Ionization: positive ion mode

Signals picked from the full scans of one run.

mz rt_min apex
688.663 17.62 2.0e1
692.709 17.62 1.8e1
380.332 17.62 1.8e1
677.681 17.62 1.7e1
579.568 17.63 2.5e1
642.590 17.63 2.2e1
482.480 17.63 1.7e1
695.492 17.63 1.7e1
197.976 17.63 1.3e1
592.576 17.64 4.8e1
445.313 17.64 3.5e1
443.335 17.64 2.7e1
764.524 17.64 2.2e1
600.548 17.64 1.8e1
675.688 17.64 1.3e1
696.648 17.64 1.1e1
582.588 17.65 4.6e1
550.539 17.65 3.6e1
644.608 17.65 3.3e1
664.678 17.65 3.0e1
652.648 17.65 2.4e1
605.897 17.65 1.1e1
639.666 17.65 1.1e1
792.609 17.65 1.0e1
685.442 17.66 4.5e1
576.536 17.66 4.1e1
562.523 17.66 3.9e1
650.650 17.66 3.3e1
607.593 17.66 2.5e1
362.928 17.66 2.2e1
449.374 17.66 1.3e1
537.910 17.66 1.3e1
610.622 17.66 4.1e1
534.489 17.66 3.3e1
630.598 17.66 3.1e1
551.542 17.66 2.1e1
704.710 17.66 1.8e1
663.645 17.66 1.5e1
678.502 17.66 1.2e1
662.651 17.67 4.2e1
588.542 17.67 3.5e1
600.528 17.67 3.1e1
694.487 17.67 3.1e1
510.498 17.67 2.7e1
616.575 17.67 2.5e1
959.571 17.67 2.4e1
603.558 17.67 2.1e1
135.007 17.67 1.6e1
649.643 17.68 2.6e1
621.617 17.68 2.4e1
499.384 17.68 2.0e1
546.501 17.69 2.9e1
558.494 17.69 1.8e1
540.427 17.69 1.4e1
242.925 17.69 1.1e1
526.521 17.70 4.2e1
638.652 17.70 3.2e1
537.514 17.70 2.1e1
543.441 17.70 1.1e1
617.586 17.71 1.8e1
643.602 17.71 1.5e1
524.519 17.72 3.6e1
129.989 17.72 2.5e1
688.675 17.72 2.3e1
517.444 17.72 1.8e1
111.018 17.72 1.2e1
660.633 17.72 3.4e1
633.592 17.72 2.8e1
232.011 17.72 1.2e1
565.550 17.73 2.7e1
672.635 17.73 2.7e1
716.691 17.73 2.1e1
507.476 17.73 1.9e1
541.550 17.73 1.6e1
629.590 17.73 1.5e1
960.574 17.73 1.5e1
692.493 17.73 1.4e1
632.606 17.74 4.7e1
536.518 17.74 3.6e1
563.532 17.74 2.4e1
484.382 17.74 1.9e1
494.467 17.74 1.7e1
497.483 17.74 1.5e1
261.133 17.74 1.4e1
449.391 17.74 9.1e0
604.573 17.75 4.8e1
548.520 17.75 3.7e1
593.581 17.75 3.1e1
546.491 17.75 3.1e1
674.652 17.75 2.9e1
410.353 17.75 1.8e1
640.564 17.75 1.8e1
675.511 17.75 1.7e1
665.442 17.75 1.6e1
393.300 17.75 1.6e1
557.573 17.75 1.1e1
401.291 17.76 3.3e1
519.466 17.76 1.8e1
484.391 17.76 1.8e1
135.004 17.76 1.2e1
719.536 17.77 3.1e1
520.489 17.77 2.8e1
647.610 17.77 2.7e1
570.594 17.77 2.3e1
514.532 17.77 1.5e1
149.937 17.77 1.1e1
622.631 17.77 4.9e1
554.566 17.77 4.3e1
560.505 17.77 3.2e1
523.495 17.78 3.0e1
564.541 17.79 4.7e1
429.310 17.79 3.4e1
658.621 17.79 2.5e1
623.616 17.79 2.4e1
273.171 17.79 2.3e1
652.644 17.80 2.4e1
662.659 17.81 3.7e1
389.808 17.82 4.0e1
108.963 17.83 3.2e1
283.907 17.83 3.7e1
473.728 17.83 3.2e1
159.968 17.85 4.7e1
110.524 17.85 2.7e1
130.010 17.87 1.9e1
217.867 17.88 2.2e1
214.898 17.88 2.1e1
255.914 17.88 1.6e1
353.837 17.88 4.6e1
139.921 17.88 1.2e1
412.771 17.88 9.6e0
201.979 17.89 4.9e1
477.714 17.89 1.7e1
160.954 17.90 3.1e1
463.704 17.90 1.3e1
156.966 17.91 4.2e1
434.705 17.91 2.3e1
271.897 17.91 2.2e1
268.899 17.91 1.2e1
115.968 17.92 3.5e1
294.861 17.92 2.2e1
158.003 17.93 3.0e1
163.992 17.94 3.0e1
183.991 17.94 3.0e1
136.462 17.94 1.5e1
394.799 17.94 1.0e1
432.714 17.94 1.0e1
143.040 17.94 9.1e0
117.936 17.94 2.6e1
127.456 17.94 1.9e1
409.805 17.94 1.3e1
184.983 17.95 3.5e1
144.985 17.95 2.9e1
138.994 17.95 2.8e1
117.959 17.95 1.5e1
167.991 17.95 1.0e1
206.931 17.95 7.1e0
387.815 17.95 6.1e0
404.789 17.96 1.9e1
525.715 17.96 1.7e1
467.786 17.96 1.4e1
108.965 17.96 1.2e1
113.019 17.96 9.1e0
132.974 17.96 5.7e0
131.970 17.97 2.1e1
406.798 17.97 1.9e1
195.998 17.97 1.4e1
110.977 17.97 1.2e1
599.635 17.97 8.1e0
110.520 17.98 4.3e1
262.863 17.98 3.7e1
299.904 17.98 3.7e1
109.022 17.98 1.7e1
131.975 17.99 1.9e1
538.710 17.99 8.6e0
304.892 17.99 4.7e1
260.871 17.99 3.7e1
145.928 17.99 3.4e1
144.982 17.99 3.2e1
180.990 17.99 1.9e1
208.420 17.99 8.9e0
102.014 18.00 1.8e1
111.523 18.00 1.4e1
130.011 18.01 1.4e1
105.961 18.01 1.1e1
558.661 18.01 7.1e0
552.656 18.02 1.2e1
242.889 18.04 2.3e1
597.640 18.04 1.7e1
420.775 18.04 1.6e1
113.012 18.04 1.1e1
122.970 18.04 9.1e0
318.789 18.05 3.0e1
132.966 18.05 6.1e0
145.932 18.05 3.5e1
260.875 18.05 3.2e1
299.905 18.05 2.9e1
155.975 18.05 2.2e1
127.452 18.05 1.0e1
298.820 18.05 8.1e0
478.709 18.06 1.0e1
